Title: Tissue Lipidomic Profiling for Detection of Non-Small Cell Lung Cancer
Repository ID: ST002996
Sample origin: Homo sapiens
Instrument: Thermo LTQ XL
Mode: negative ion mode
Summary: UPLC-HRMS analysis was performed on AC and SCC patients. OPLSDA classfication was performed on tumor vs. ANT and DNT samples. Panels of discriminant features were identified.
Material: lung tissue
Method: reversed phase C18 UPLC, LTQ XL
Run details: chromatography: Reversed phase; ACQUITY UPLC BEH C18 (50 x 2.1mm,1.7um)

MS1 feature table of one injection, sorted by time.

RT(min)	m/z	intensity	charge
16.78	180.899	1.5e5	-
16.78	326.903	7.4e4	-
16.78	225.012	5.3e4	-
16.78	622.994	4.7e4	-
16.78	542.989	4.4e4	-
16.78	229.009	3.8e4	-
16.81	102.947	4.2e4	-
16.81	333.017	3.7e4	-
16.83	102.955	5.8e4	-
16.83	181.852	5.1e4	-
16.83	384.862	4.6e4	-
16.83	293.004	4.5e4	-
16.83	501.018	4.3e4	-
16.83	407.013	4.0e4	-
16.83	158.986	3.7e4	-
16.86	119.946	4.9e4	-
16.89	316.875	4.1e4	-
16.89	495.027	3.7e4	-
16.92	123.901	4.2e4	-
16.92	287.746	4.2e4	-
16.92	209.066	3.9e4	-
16.92	234.158	3.7e4	-
16.94	146.035	4.0e4	-
16.94	406.977	4.0e4	-
16.97	399.025	4.1e4	-
17.00	427.020	4.1e4	-
17.03	655.001	5.1e4	-
17.03	116.034	3.9e4	-
17.03	148.050	3.9e4	-
17.03	346.977	3.7e4	-
17.03	102.955	3.5e4	-
17.05	311.012	3.8e4	-
17.14	146.035	3.7e4	-
17.16	558.983	4.1e4	-
17.16	122.035	3.9e4	-
17.25	142.050	3.7e4	-
17.25	491.360	3.7e4	-
17.27	164.996	3.9e4	-
17.30	112.988	4.1e4	-
17.30	466.977	3.7e4	-
17.33	367.906	3.9e4	-
17.33	407.013	3.6e4	-
17.36	577.012	3.8e4	-
17.41	452.980	4.1e4	-
17.44	146.035	3.6e4	-
17.44	461.024	3.5e4	-
17.44	126.900	3.3e4	-
17.47	569.004	5.0e4	-
17.50	255.233	3.6e4	-
17.52	390.870	4.0e4	-
17.58	577.012	3.9e4	-
17.58	163.050	3.5e4	-
17.61	590.989	3.4e4	-
17.61	143.864	3.4e4	-
17.61	229.009	3.4e4	-
17.61	133.040	3.3e4	-
17.64	406.977	3.1e4	-
17.66	158.081	3.5e4	-
17.69	544.986	3.3e4	-
17.72	146.965	3.4e4	-
17.75	407.013	3.6e4	-
17.75	574.995	3.5e4	-
17.77	568.987	3.3e4	-
17.80	219.004	3.8e4	-
17.86	451.038	3.8e4	-
